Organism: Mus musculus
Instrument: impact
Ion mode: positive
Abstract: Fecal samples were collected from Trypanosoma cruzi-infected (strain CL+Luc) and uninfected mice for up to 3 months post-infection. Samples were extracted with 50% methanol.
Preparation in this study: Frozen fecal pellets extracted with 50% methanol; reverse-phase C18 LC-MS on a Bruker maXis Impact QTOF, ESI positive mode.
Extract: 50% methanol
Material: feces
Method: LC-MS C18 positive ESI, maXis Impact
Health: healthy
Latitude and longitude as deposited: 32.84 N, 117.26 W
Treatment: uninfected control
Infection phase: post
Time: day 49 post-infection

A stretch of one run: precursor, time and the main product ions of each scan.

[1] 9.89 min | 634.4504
631.6650 100.00
631.9133 73.68
631.4121 61.84
117.0948 39.54
632.1652 33.20
447.2945 30.92
632.4152 24.60
108.0897 24.31
505.3359 23.07
621.4216 22.81
389.2504 21.27
175.1352 21.03
87.0478 19.67
391.2318 18.78
563.3812 15.68
99.0844 14.64
115.0792 14.09
507.3116 13.77
233.1739 13.70
331.2122 13.51
449.2753 12.87
157.1259 12.81
347.2079 10.48
446.2885 10.00
333.1923 9.80
417.2666 9.55
565.3523 9.49
133.0894 9.10

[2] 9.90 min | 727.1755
117.0957 100.00
447.2892 68.68
157.1256 62.74
99.0843 59.01
673.1105 58.68
175.1361 57.64
108.0901 55.80
672.7718 53.92
115.0802 52.55
512.8337 52.22
133.0890 52.08
505.3335 51.89
87.0471 49.01
723.4890 48.49
712.4752 47.81
431.2705 46.46
233.1785 44.08
712.1481 42.74
476.3004 38.82
433.2399 35.94
432.2652 35.61
460.2915 35.45
621.4166 34.76
483.3043 34.60
549.3630 34.60
563.3718 34.60
725.4540 34.60

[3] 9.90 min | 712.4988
117.0950 100.00
157.1254 88.38
175.1357 78.23
133.0887 71.31
710.9788 60.04
87.0488 50.31
505.3278 49.85
710.4715 49.23
710.7391 49.08
658.0974 48.31
658.4335 46.15
658.7659 45.85
709.7940 45.69
447.2872 45.38
709.4719 42.12
663.7874 41.50
108.0900 41.19
115.0785 39.65
347.2051 37.81
468.3049 36.42
504.3208 35.96
664.1112 35.96
389.2498 35.50
663.4440 35.50
681.4401 35.33
695.4520 35.33
405.2445 35.17
99.0855 34.87

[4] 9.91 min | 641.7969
389.2516 100.00
447.2933 97.41
439.2816 95.90
117.0938 93.02
468.3005 75.20
380.2495 72.02
175.1360 67.09
497.3211 60.11
410.2625 59.18
639.4159 59.18
639.0906 54.10
313.1979 53.91
505.3340 52.98
449.2757 50.10
438.2900 46.70
99.0848 46.41
381.2380 45.19
467.3099 44.51
638.7493 43.51
526.3425 42.90
563.3812 41.70
409.2665 41.21
638.4175 41.21
507.3193 41.09
391.2349 40.60
352.2174 40.21
639.7559 40.09
448.2992 38.99

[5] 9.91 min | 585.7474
583.8935 100.00
583.3962 87.29
584.1360 73.41
186.1267 70.86
373.2421 59.49
133.0891 50.00
313.2025 48.71
99.0837 48.08
175.1373 48.08

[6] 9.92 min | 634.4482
631.6644 100.00
631.9131 89.82
631.4117 73.06
447.2930 60.95
117.0954 59.53
389.2495 40.57
175.1361 32.92
505.3330 30.80
621.4186 29.64
563.3777 28.63
632.1630 27.26
157.1235 27.16
632.4186 25.48
99.0843 23.77
380.2499 21.18
391.2313 19.93
388.2452 18.61
333.1899 17.55
108.0900 17.09
87.0479 16.89
351.2309 16.39
429.2809 15.58
438.2908 15.28
446.2873 14.37

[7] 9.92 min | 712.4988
117.0940 100.00
175.1366 70.55
133.0908 60.84
710.4730 60.31
447.2912 58.10
115.0792 55.40
709.4614 54.23
563.3668 47.86
99.0853 43.88
177.1170 43.59
108.0893 42.59
233.1747 42.47
697.4643 41.16
389.2491 40.25
658.1018 38.82
621.4196 37.01
453.2888 36.89
157.1248 36.74
87.0491 34.05
658.4340 33.26
710.7321 33.26
477.3100 31.45
505.3232 30.02
433.2769 29.51
710.9749 29.37

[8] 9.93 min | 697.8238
696.2197 100.00
695.9661 58.40
695.4672 33.00
175.1363 30.80
695.7224 30.75
117.0945 30.08
133.0895 20.94
157.1258 20.70
108.0903 20.21
115.0791 20.09
695.1293 19.66
87.0491 18.13
694.1321 17.33
463.2885 16.83
678.4481 16.54
694.7828 15.92
89.0648 15.18
99.0835 15.06
563.3787 14.82
678.1216 14.08
696.0927 13.90
405.2478 13.77
505.3348 13.66
395.2469 13.59
233.1779 12.98
419.2593 12.55
696.1276 12.49

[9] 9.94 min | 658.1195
634.0942 100.00
634.4298 98.51
447.2898 62.80
175.1377 43.87
117.0945 42.48
490.3114 37.38
634.7615 34.11
380.2463 32.73
655.4319 30.20
563.3733 28.39
432.2660 27.96
377.2171 27.85
99.0855 27.00
505.3358 26.90
635.0934 25.43
331.2110 25.00
389.2514 24.47
313.2006 23.09
409.2612 22.15
461.2930 22.15
177.1163 21.93
233.1781 21.83
87.0484 21.40
374.2287 21.08
89.0636 20.87
395.2377 19.27
548.3498 19.27
157.1242 18.11

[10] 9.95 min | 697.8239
696.2192 100.00
695.9680 62.24
117.0944 51.16
175.1371 28.41
695.4613 25.09
447.2966 23.11
115.0780 23.04
99.0844 19.83
157.1237 19.83
679.4546 19.72
389.2502 19.47
505.3333 19.15
133.0906 16.11
491.3191 16.11
695.7216 15.68
409.2658 15.00
89.0628 14.21
477.3029 14.15
519.3210 14.15
419.2671 14.10
468.2978 13.63
694.7830 13.26
563.3682 12.95
177.1159 12.68
695.1135 12.58
454.2877 12.52
395.2496 12.42
581.3521 12.37

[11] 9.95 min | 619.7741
447.2930 100.00
540.0075 90.62
389.2502 89.61
505.3361 87.50
108.0910 83.05
175.1374 81.95
117.0948 77.38
157.1268 77.23
87.0476 70.82
563.3741 69.77
99.0839 56.25
405.2491 55.66
331.2124 54.77
233.1799 48.67
477.9901 47.62
395.2548 45.55
361.2211 45.23
137.1105 43.01
616.9062 42.27
115.0790 41.95
313.1994 40.04
380.2466 39.88
424.2721 39.14
558.0205 38.69
535.3397 37.05
347.2063 35.25
463.2873 34.96

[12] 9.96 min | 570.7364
282.2799 100.00
447.2965 89.33
283.2827 85.42
311.3234 69.67
389.2526 62.92
312.3213 60.67
563.3799 59.00
505.3277 55.04
137.1098 52.25
300.2968 51.12
186.1289 50.58
351.2269 47.21
117.0939 45.50

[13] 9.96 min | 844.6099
842.2509 100.00
841.9189 96.53
842.5803 91.45
790.5290 77.34
841.5831 68.48
790.1910 62.02
842.9201 53.03
790.8648 51.78
791.1964 34.19
505.3383 25.11
737.5026 23.49
679.4601 22.01
563.3749 21.64
447.2934 18.62
389.2556 17.75
117.0960 17.05
175.1358 16.76
791.5312 14.66
186.1282 13.29
621.4213 11.23
215.1467 9.91
712.4764 9.13
99.0842 8.71
680.4678 8.43
157.1088 8.30
233.1786 8.21
795.5464 8.18
785.2017 8.14

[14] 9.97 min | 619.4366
540.0086 100.00
389.2531 98.98
447.2927 97.50
505.3316 85.36
175.1364 76.78
563.3755 75.53
117.0948 62.93
419.2639 46.48
157.1265 44.39
331.2124 41.71
371.2402 40.22
558.0161 39.85
455.9913 38.39
453.2924 37.16
477.3026 36.68
108.0902 35.94
617.1489 34.59
313.1986 33.60
593.3857 32.25
395.2526 32.14
405.2463 31.39
617.4125 30.54
616.9000 30.42

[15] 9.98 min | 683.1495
679.6973 100.00
175.1359 89.17
117.0944 79.32
679.4488 77.54
157.1253 69.60
87.0474 64.80
447.2938 56.95
680.4604 53.17
99.0845 52.40
108.0903 49.51
681.4568 48.86
563.3743 48.74
419.2639 42.92
115.0792 42.68
233.1765 41.54
347.2056 41.42
475.3087 41.29
177.1165 37.51
505.3358 36.98
680.1983 36.12
133.0883 36.00
680.1013 35.88
89.0647 34.86
463.2880 33.08
439.2799 32.95
361.2183 32.46

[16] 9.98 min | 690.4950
117.0946 100.00
687.4523 95.12
688.1214 93.70
687.7885 91.70
447.2932 84.52
634.4247 83.50
175.1369 72.95
389.2506 61.52
688.4613 57.03
505.3318 55.22
133.0898 54.00
425.2666 53.42
688.7897 52.49
483.3046 51.86
668.1188 49.95
668.4491 49.54
454.2844 49.24
634.0927 45.80
363.2024 42.26
157.1249 41.65
371.2441 38.79
421.2428 37.99
438.2884 37.28
305.1582 37.18
634.7682 36.38
403.2475 35.25
679.4596 35.16
433.2740 34.86

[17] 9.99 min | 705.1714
683.1284 100.00
682.7952 83.94
683.4609 70.85
447.2840 67.63
505.3271 65.92
702.7929 55.76
389.2501 52.73
476.3002 47.39
117.0940 47.05
563.3654 45.78
702.1293 41.94
534.3422 39.06
621.4207 38.65
702.4620 37.79
175.1373 37.65
703.1280 36.91
349.1837 34.42
679.4562 33.76
418.2563 32.23
683.7949 30.27
157.1272 29.27
186.1281 27.32
99.0844 26.98
360.2169 26.10
380.2507 25.24
115.0795 25.17
331.2090 23.62
701.4512 22.81

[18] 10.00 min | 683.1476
117.0944 100.00
679.4591 99.61
447.2945 90.69
157.1277 76.37
389.2533 71.54
175.1359 65.93
233.1783 65.09
679.7007 64.50
505.3370 59.82
621.4263 58.49
99.0842 58.30
680.4636 52.39
115.0782 45.69
108.0902 45.59
653.4088 45.35
89.0637 44.76
563.3762 44.07
668.4421 42.89
433.2797 40.18
491.3152 39.12
432.2700 38.43
313.2009 38.18
177.1179 37.59
409.2668 37.47
482.3170 35.94
679.9468 35.60
537.3249 35.48
681.4426 35.25

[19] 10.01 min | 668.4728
117.0947 100.00
175.1357 79.57
157.1254 73.17
447.2927 62.53
108.0909 58.89
115.0785 57.07
563.3723 49.80
99.0845 49.09
665.4367 48.97
419.2669 46.16
389.2536 43.08
87.0480 42.93
505.3321 37.76
666.2108 37.62
233.1768 35.94
424.2773 33.16
186.1268 30.50
665.9577 29.22
666.4544 28.95
435.2611 28.68
405.2499 28.53
438.2800 27.97
477.3061 27.97
497.3220 27.55
371.2424 26.86
493.3028 26.86
665.7631 26.71

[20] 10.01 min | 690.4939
117.0944 100.00
668.1171 83.40
447.2932 78.71
668.4546 77.93
688.1276 75.05
454.2872 74.41
425.2638 72.61
389.2529 68.31
367.2207 61.87
409.2688 58.25
313.2021 57.37
175.1347 55.91
363.2009 55.13
687.7883 53.22
505.3363 52.05
438.2928 51.81
621.4193 50.20
668.7896 48.19
688.4574 45.87
396.2439 42.29
380.2500 41.75
687.4290 41.28
157.1253 40.94
233.1774 39.77
115.0793 38.33
483.3082 37.79
512.3261 37.79
87.0490 36.25

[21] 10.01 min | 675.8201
674.2054 100.00
673.9572 74.56
673.4457 37.38
672.7761 26.59
673.1097 24.50
117.0946 20.78
447.2955 19.48
175.1358 19.36
461.2954 19.14
673.7783 18.75
389.2521 18.29
432.2724 17.94
619.4188 15.52
133.0891 13.20
505.3377 12.56
157.1263 12.54
403.2464 12.14
409.2702 11.82
433.2767 11.29
233.1763 10.84
619.7567 10.60
402.2631 10.38
673.7052 10.35
490.3181 10.28
497.3240 9.91
431.2781 9.64
621.4150 9.64
319.1755 9.57

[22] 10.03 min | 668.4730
117.0944 100.00
175.1353 86.37
115.0797 81.49
447.2927 68.95
505.3361 57.59
108.0893 51.69
389.2527 48.85
621.4210 46.47
563.3781 45.93
435.2607 44.95
157.1265 44.81
665.4428 42.20
493.3025 42.10
99.0835 42.00
419.2615 40.24
438.2890 40.24
233.1791 36.64
133.0885 35.76
177.1160 31.19
395.2521 29.88
506.3390 29.46
609.3864 29.12
433.2804 28.80
449.2744 28.68
81.0358 28.47
431.2726 27.37

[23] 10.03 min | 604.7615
505.3363 100.00
389.2521 96.66
447.2981 85.89
108.0892 83.09
157.1242 77.17
563.3746 75.12
115.0804 65.91
117.0948 59.24
99.0848 57.19
433.2753 53.10
87.0478 40.76
409.2720 40.01
460.3043 38.72
331.2098 38.21
233.1754 36.16

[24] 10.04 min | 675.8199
674.2071 100.00
673.9565 59.91
117.0946 25.68
673.4467 25.10
447.2950 24.96
389.2552 21.13
505.3360 20.15
403.2512 19.59
432.2729 19.21
175.1364 18.14
673.7785 17.61
672.7773 17.22
673.1084 15.98
374.2319 15.48
377.2168 15.12
673.7143 15.12
438.2891 14.95
490.3144 14.62
99.0848 14.21
151.0876 13.55
133.0902 13.33
380.2489 13.33
233.1778 12.81
519.3328 12.08
461.2951 11.82
313.2018 11.68
115.0787 11.60
186.1266 11.54

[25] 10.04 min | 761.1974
409.2704 100.00
438.2898 96.44
467.3097 81.57
496.3305 74.14
525.8546 60.82
447.2921 59.12
438.7894 58.73
737.5045 55.38
496.8340 54.35
467.8124 52.02
505.3353 50.24
525.3514 50.00
380.2480 46.44
175.1371 43.66
117.0943 42.24
389.2507 40.82
563.3787 40.45
554.3738 40.24
439.2881 35.98
554.8720 33.20
233.1768 32.84
746.1705 32.69
133.0875 32.48
115.0784 31.06
380.7510 30.53
746.4958 30.23
526.3561 28.96
738.5148 28.14

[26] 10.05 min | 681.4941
678.1190 100.00
678.4539 61.62
677.7830 52.05
679.4551 28.98
678.7885 23.54
679.1961 17.85
117.0949 16.76
389.2510 14.28
447.2948 13.62
505.3380 11.77
679.1221 10.69
233.1771 10.13
563.3774 10.13
677.4496 9.61
115.0790 9.38
133.0894 8.91
621.4215 8.64
678.9479 8.58
157.1249 7.87
175.1370 7.33
409.2683 7.22
371.2430 7.08
461.3000 7.06
432.2735 6.35
519.3393 6.32
157.1095 6.20

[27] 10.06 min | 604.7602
389.2526 100.00
447.2965 66.12
117.0940 61.67
505.3389 52.48
563.3788 39.78
87.0497 39.03
157.1272 34.98
409.2743 34.07
491.3181 34.07
433.2748 31.87
375.2337 31.68
371.2422 31.49

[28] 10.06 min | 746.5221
117.0946 100.00
175.1359 65.59
115.0798 64.35
743.5032 60.20
157.1263 55.74
99.0850 52.02
743.7509 45.34
447.2960 43.81
743.9965 42.70
505.3338 42.60
166.1307 42.30
233.1802 37.13
692.4614 36.54
137.1125 36.21
692.7925 34.52
744.2570 34.01
744.4996 33.71
108.0896 32.28
621.4211 30.37
389.2464 28.84
692.1225 28.33
177.1171 28.24
87.0490 27.73
679.4639 27.33
743.0162 26.82
697.7988 25.61
698.1276 24.29
744.8609 23.98

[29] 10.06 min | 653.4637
117.0941 100.00
651.9424 55.29
447.2996 52.35
157.1269 48.87
175.1362 48.57
233.1772 45.25
108.0900 43.28
87.0478 40.78
505.3363 38.89
563.3788 38.89
389.2520 38.47
313.2004 37.77
449.2740 32.46
137.1106 30.21
99.0858 29.96
115.0788 27.98
651.4175 26.95
166.1303 26.87
621.4172 26.18
371.2440 26.09
391.2304 25.32
333.1927 24.12
506.3426 22.67
446.2859 22.58
417.2687 22.06
507.3216 22.06
637.4186 21.72
431.2750 21.64

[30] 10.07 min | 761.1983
438.7889 100.00
438.2914 94.35
467.3076 91.36
117.0951 86.30
467.8085 81.27
525.3504 78.99
409.7708 78.65
496.3326 78.65
496.8333 78.53
447.2951 73.92
737.5020 72.05
409.2686 67.36
525.8560 58.89
621.4174 55.07
175.1356 54.19
554.8779 54.07
380.7519 51.54
554.3735 51.12
505.3321 51.00
746.1676 46.59
389.2511 46.05
679.4648 43.31
313.2023 42.90
563.3723 41.90
497.3345 40.57
468.3160 39.80
380.2454 39.60
583.3939 38.60

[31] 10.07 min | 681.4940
678.1183 100.00
678.4522 87.06
677.7821 75.34
678.7861 33.98
679.4569 22.03
117.0954 15.33
679.1212 13.87
447.2942 9.93
621.4162 9.83
563.3788 9.36
389.2520 8.78
677.4471 8.08
505.3324 7.85
175.1355 6.41
233.1751 6.09
461.2887 5.66
133.0901 5.63
678.9388 5.53
115.0798 5.43
380.2500 5.35
432.2686 5.30
409.2719 5.25
435.2629 5.14
403.2477 5.07

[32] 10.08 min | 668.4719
447.2951 100.00
389.2523 88.52
175.1367 79.41
117.0951 75.87
621.4164 74.30
505.3342 72.79
563.3760 62.67
468.3023 49.39
410.2573 48.68
438.2849 47.55
87.0483 44.03
468.8048 42.19
497.3279 40.67
449.2755 40.52
99.0852 39.86
391.2327 39.86
439.2820 39.15
409.2670 38.82
157.1250 38.67
115.0783 37.38
108.0904 35.15
233.1776 34.83
467.3087 34.42

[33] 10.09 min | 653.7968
652.1915 100.00
117.0947 93.53
505.3329 78.36
651.9412 78.36
175.1362 67.92
447.2957 65.41
389.2532 54.66
108.0896 48.02
475.3074 44.75
621.4171 44.05
563.3771 42.31
391.2295 39.14
87.0487 38.97
115.0787 37.68
99.0838 36.64
157.1251 36.05
449.2724 35.94
446.2876 34.48
504.3235 32.50
233.1808 32.24
186.1257 31.80
431.2798 31.65
133.0892 31.04
380.2474 29.40
313.2000 29.31
417.2639 29.31

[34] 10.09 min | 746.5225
117.0945 100.00
157.1256 81.06
175.1357 71.41
743.5020 60.44
447.2907 58.03
505.3280 56.14
87.0480 49.90
99.0843 48.58
737.5038 47.98
389.2503 44.18
743.7496 42.76
743.9975 41.45
621.4142 40.84
563.3777 38.82
115.0791 36.83
743.2542 35.52
108.0887 34.71
166.1328 33.71
692.4585 33.11
744.2642 31.58
133.0882 31.48
679.4597 28.57
742.8091 25.75
437.2376 25.66
197.1191 25.55
477.3025 25.35
731.8260 25.25
313.1990 24.95

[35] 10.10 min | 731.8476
117.0950 100.00
233.1765 83.73
133.0893 74.07
677.7813 73.86
677.4419 70.84
175.1370 65.47
505.3351 59.03
157.1254 53.50
99.0845 51.87
89.0640 49.36
653.4115 48.82
651.4260 47.77
449.2765 45.98
621.4160 45.27
447.2983 44.73
468.2999 44.73
678.1197 44.55
683.1266 42.05
432.2704 40.61
512.3270 40.26
709.4661 40.08
388.2356 39.72
87.0477 38.47

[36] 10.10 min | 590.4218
587.5449 100.00
447.2931 77.36
389.2536 73.10
117.0952 68.39
588.5501 62.77
157.1255 49.57
563.3823 45.46
505.3365 44.32
496.8361 42.34
313.2025 37.68
108.0906 37.26
137.1097 36.55
587.6340 36.41
467.3127 35.84
175.1359 34.42
115.0791 30.59
587.3887 30.16
157.1068 28.33
438.2951 28.05
433.2774 22.38
99.0834 21.95
448.2939 21.24
588.3953 20.39
331.2072 20.12
351.2219 20.12

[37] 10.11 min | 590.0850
587.5547 100.00
447.2923 67.89
117.0951 59.91
505.3352 56.65
389.2556 52.91
588.5541 50.50
331.2107 48.49
588.4096 37.93
588.1363 37.64
409.2657 34.95
108.0897 34.81
587.3904 31.38
563.3790 30.68
99.0840 28.68
587.8954 26.96
313.2050 25.25
175.1390 25.11
233.1740 23.69

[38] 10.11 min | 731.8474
117.0955 100.00
133.0902 84.87
677.4499 79.12
505.3305 73.36
115.0796 70.51
175.1349 67.77
157.1249 63.47
99.0854 59.34
716.8209 58.99
446.2925 58.26
87.0503 57.01
677.7774 52.15
425.2679 47.29
432.2736 46.77
233.1761 46.39
177.1177 45.87
681.4454 45.32
563.3607 45.14
723.4934 44.59
395.2532 44.42
447.2816 41.01
717.4922 41.01
549.3596 40.63
511.3314 39.73
468.3012 39.03

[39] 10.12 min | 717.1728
117.0956 100.00
175.1374 87.16
715.4685 74.10
668.4524 71.63
157.1259 62.61
446.2893 61.04
405.2454 60.86
133.0886 55.57
447.2861 54.85
709.4689 54.49
453.2953 54.17
477.3066 53.10
419.2630 51.89
714.1249 47.98
668.1213 47.08
313.2010 45.15
108.0892 44.97
714.4803 44.97
713.4878 44.82
463.2908 43.40
424.2719 43.04
233.1779 42.68
431.2750 42.17

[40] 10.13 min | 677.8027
674.2064 100.00
653.7774 95.23
674.4583 76.66
653.4398 73.27
674.7053 60.43
654.1126 41.95
674.9547 36.84
654.4441 21.81
117.0944 21.63
447.2959 21.50
461.2942 21.10
409.2673 17.59
563.3752 16.04
389.2525 15.94
438.2911 15.08
403.2549 14.22
432.2719 14.13
548.3581 13.83
175.1358 13.00
675.2036 12.87
519.3320 12.22
675.4579 11.35
313.2016 10.96
99.0841 10.88
157.1063 10.79
115.0801 10.75
505.3337 10.49
108.0894 10.45

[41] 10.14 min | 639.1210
447.2937 100.00
117.0947 66.38
175.1361 63.89
635.6696 55.27
233.1768 54.11
108.0896 53.38
637.1888 52.45
637.4288 51.79
505.3341 50.90
636.9297 48.24
419.2638 48.14
389.2553 46.92
563.3710 45.09
621.4168 44.43
157.1246 42.84
115.0793 42.51
331.2106 39.85
99.0839 39.46
87.0490 35.71
477.3031 33.89
453.2936 33.39
635.9171 31.65
405.2491 30.74
361.2204 30.26
463.2890 29.59
424.2756 28.43
448.2975 27.44
313.2001 26.61

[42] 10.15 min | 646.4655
447.2950 100.00
117.0945 99.04
446.2862 86.66
389.2510 84.27
505.3372 81.04
475.3064 79.13
504.3278 69.50
409.2678 64.35
417.2683 63.22
644.0942 60.05
380.2481 57.78
175.1348 54.43
438.2900 54.25
388.2462 54.04
405.2497 52.99
463.2938 48.50
133.0896 47.67
157.1240 45.36
563.3845 44.80
359.2264 43.66
331.2088 39.83
504.8264 39.17
313.1987 38.04
467.3131 37.38
351.2262 35.47
347.2050 35.17
621.4163 34.90
475.8091 33.85

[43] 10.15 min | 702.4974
699.7244 100.00
699.9722 75.93
699.4764 66.14
700.2213 65.35
117.0946 53.73
133.0894 47.93
175.1374 38.07
700.4702 37.18
108.0896 35.95
405.2502 34.19
521.3300 33.86
87.0481 32.18
417.2686 32.07
679.4571 31.41
424.2734 30.62
447.2959 30.52
157.1254 30.08
446.2856 29.29
683.4650 28.63
505.3298 27.53
700.7033 27.20
700.9550 26.54
621.4207 26.41
698.8045 26.08
361.2275 25.98
366.2299 25.98
699.8029 25.75
391.2339 25.64

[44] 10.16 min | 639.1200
117.0948 100.00
505.3341 98.55
447.2909 98.24
636.9347 79.59
389.2516 78.56
563.3765 72.62
621.4182 64.99
637.4365 61.14
637.1819 55.15
99.0848 53.88
477.3029 52.12
157.1259 50.27
511.3389 47.79
635.6674 45.61
108.0891 43.64
419.2640 43.22
115.0791 41.55
482.3177 41.55
313.2020 39.88

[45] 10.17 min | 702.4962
699.4761 100.00
699.9732 100.00
699.7255 86.62
117.0943 81.28
447.2911 66.55
175.1359 50.64
700.9575 50.17
133.0893 47.64
157.1264 46.49
700.2272 45.78
115.0788 44.39
233.1784 44.05
683.1304 40.37
108.0908 40.27
535.3470 39.66
563.3772 38.28
621.4107 35.30
389.2529 35.17
700.4601 34.83
395.2519 33.56
99.0853 32.87
682.6902 31.15
505.3338 30.46
700.7153 30.46
682.7887 29.19
679.4600 28.72
682.4489 28.60
87.0497 27.69

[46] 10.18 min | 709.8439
653.7775 100.00
117.0949 86.57
653.4395 80.66
687.7950 66.89
175.1358 63.72
447.2948 62.79
654.1079 62.65
483.3048 59.67
707.4711 57.32
621.4153 51.07
706.7988 47.92
425.2613 46.85
688.1304 45.95
133.0899 42.60
389.2513 40.89
305.1604 39.43
367.2174 39.36
570.3679 38.82
707.7990 38.45
454.7869 38.35
563.3759 37.82
512.3221 36.91
173.1010 36.38
438.2859 35.21
396.2410 34.94
157.1249 33.40
454.2847 33.40
541.3483 33.30

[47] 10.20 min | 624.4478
622.0289 100.00
540.0067 11.00
621.4222 10.68
117.0945 9.56
447.2955 8.56
157.1249 8.14
108.0894 6.15
99.0845 5.97
389.2510 5.83
233.1774 5.64
87.0480 5.54
115.0790 5.46
175.1362 4.44
505.3396 4.37
558.0151 4.37
313.1981 4.08
622.4228 3.77
563.3779 3.67
137.1105 3.44
419.2622 3.37
607.4015 2.92
477.3048 2.87
166.1296 2.76
371.2432 2.71
475.9938 2.67
448.3037 2.60
433.2780 2.59
409.2723 2.53

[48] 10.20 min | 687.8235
685.4618 100.00
684.9612 87.13
685.2145 74.47
117.0934 47.72
685.7081 45.54
175.1346 38.39
684.7129 38.09
108.0889 36.93
233.1759 36.18
157.1259 36.08
389.2518 34.48
685.9578 32.47
671.4359 29.32
447.2933 28.08
671.6875 26.70
99.0846 26.62
671.9359 25.24
482.3165 24.78
419.2625 23.71
453.2926 22.70
87.0489 22.40
651.4302 22.24
684.4586 22.09
668.4501 21.31
115.0801 20.63
177.1195 20.63
505.3361 20.54
424.2682 19.54

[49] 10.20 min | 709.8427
687.7960 100.00
687.4656 92.33
688.1367 80.57
425.2640 70.41
483.3063 66.65
707.4662 65.97
389.2508 57.96
454.2843 56.45
447.2910 55.47
707.7989 54.20
653.7681 53.86
409.2657 53.47
512.3242 50.78
380.2471 49.88
541.3497 45.63
483.8073 45.04
396.2410 43.46
653.4294 42.63
367.2211 42.53
438.2914 42.53
505.3355 41.46
175.1368 40.21
654.1136 38.87
157.1256 37.45
570.3649 36.87
117.0940 36.62
706.7951 36.11
688.4715 35.52

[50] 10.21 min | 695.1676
693.4520 100.00
639.1006 95.41
638.7645 90.42
117.0945 80.77
639.4323 76.52
692.7980 75.84
447.2927 75.10
490.3144 65.62
519.3321 63.56
409.2689 62.01
432.2759 59.31
461.2939 57.56
693.1321 56.82
692.1177 54.62
692.4531 49.29
151.0890 46.02
157.1249 45.28
186.1289 45.04
313.2016 44.30
679.4624 43.86
438.2868 43.76
489.3195 43.76
175.1358 43.52
417.2659 42.98
621.4176 42.88
89.0641 42.54
403.2473 42.11
468.2986 41.23

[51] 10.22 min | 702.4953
699.7227 100.00
117.0945 94.54
699.9752 90.90
447.2937 74.96
699.4757 72.41
563.3762 63.06
175.1351 62.52
679.4628 60.99
505.3339 60.85
700.2269 59.08
389.2526 57.70
621.4185 51.25
490.3119 49.19
700.4664 43.65
519.3343 41.56
461.2914 35.86
433.2752 35.32
133.0891 35.07
667.4265 34.75
151.0882 34.01
115.0785 33.94
548.3530 33.87
403.2528 33.69
186.1260 33.30
374.2287 33.23
99.0846 32.98
157.1264 32.59
